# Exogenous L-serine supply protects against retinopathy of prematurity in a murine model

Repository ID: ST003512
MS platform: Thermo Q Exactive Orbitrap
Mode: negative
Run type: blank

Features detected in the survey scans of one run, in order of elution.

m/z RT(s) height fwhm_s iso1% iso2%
254.874 758 6.9e3 32 - -
330.869 758 6.2e3 22 - -
80.964 760 3.2e4 43 - -
163.072 760 2.1e4 28 - -
228.920 760 2.0e4 19 - -
173.082 760 1.4e4 27 - -
119.060 760 9.0e3 18 - -
288.948 760 7.3e3 10 - -
108.041 760 7.0e3 5 - -
133.058 760 6.7e3 25 - -
69.916 760 6.5e3 30 - -
179.018 760 6.3e3 24 - -
330.878 760 6.0e3 21 - -
292.868 760 6.0e3 22 - -
199.072 760 5.6e3 18 - -
176.081 760 5.3e3 29 - -
96.985 761 1.2e4 14 - -
104.034 761 1.2e4 8 - -
337.033 761 9.5e3 14 - -
106.059 761 9.5e3 25 - -
183.010 761 7.7e3 18 - -
338.886 761 7.5e3 31 - -
115.029 761 6.0e3 12 - -
192.910 761 5.5e3 40 - -
99.019 762 7.8e3 22 - -
113.034 762 6.4e3 16 - -
336.877 764 1.3e4 7 - -
137.034 764 7.0e3 23 - -
439.075 764 7.0e3 16 - -
120.019 765 2.8e4 41 - -
336.867 765 1.7e4 4 - -
314.869 765 1.3e4 22 - -
332.880 765 1.3e4 23 - -
174.978 765 9.8e3 18 - -
211.072 765 8.1e3 25 - -
115.577 765 5.8e3 29 - -
96.993 767 1.6e4 18 - -
84.706 767 1.0e4 22 - -
100.959 767 9.7e3 13 - -
100.681 767 9.6e3 22 - -
